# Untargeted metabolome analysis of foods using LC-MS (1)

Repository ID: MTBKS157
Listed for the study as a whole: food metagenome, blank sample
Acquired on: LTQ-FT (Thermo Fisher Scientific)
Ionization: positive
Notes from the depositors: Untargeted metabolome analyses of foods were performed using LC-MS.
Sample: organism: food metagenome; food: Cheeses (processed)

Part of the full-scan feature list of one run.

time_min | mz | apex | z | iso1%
43.30 | 891.699 | 3.0e5 | - | -
43.32 | 968.468 | 3.1e5 | - | -
43.35 | 797.248 | 1.2e6 | 1 | 55
43.35 | 946.164 | 9.9e5 | 3 | 195
43.35 | 664.541 | 9.5e5 | 1 | 29
43.35 | 1197.603 | 6.7e5 | 1 | 69
43.35 | 1056.564 | 5.3e5 | 1 | 56
43.35 | 906.472 | 4.4e5 | 1 | 37
43.35 | 983.674 | 3.5e5 | - | -
43.35 | 983.390 | 2.9e5 | - | -
43.38 | 599.302 | 1.4e6 | 2 | 62
43.38 | 996.561 | 1.0e6 | 2 | 79
43.38 | 670.497 | 4.1e5 | - | -
43.38 | 570.037 | 3.0e5 | - | -
43.38 | 747.221 | 2.5e5 | - | -
43.38 | 528.784 | 2.3e5 | 2 | 49
43.41 | 665.209 | 1.3e6 | - | -
43.41 | 766.425 | 1.0e6 | - | -
43.41 | 765.853 | 9.6e5 | 1 | 10
43.41 | 996.812 | 8.7e5 | - | -
43.41 | 1072.594 | 7.3e5 | - | -
43.41 | 670.371 | 4.5e5 | - | -
43.41 | 745.401 | 4.2e5 | 1 | 32
43.41 | 996.309 | 4.0e5 | 1 | 93
43.41 | 766.711 | 2.9e5 | - | -
43.41 | 569.894 | 2.6e5 | - | -
43.41 | 1091.839 | 2.3e5 | - | -
43.44 | 1071.993 | 1.3e6 | 1 | 18
43.44 | 1072.193 | 1.3e6 | 1 | 11
43.44 | 1072.394 | 1.0e6 | - | -
43.44 | 982.884 | 9.8e5 | 3 | 217
43.44 | 1071.793 | 7.4e5 | 1 | 47
43.44 | 766.568 | 5.9e5 | - | -
43.44 | 893.161 | 5.2e5 | - | -
43.44 | 765.709 | 3.2e5 | - | -
43.44 | 670.623 | 2.5e5 | - | -
43.44 | 776.334 | 2.4e5 | 1 | 35
43.44 | 670.247 | 2.3e5 | 2 | 79
43.46 | 822.770 | 5.6e5 | 3 | 92
43.46 | 479.738 | 3.5e5 | 2 | 60
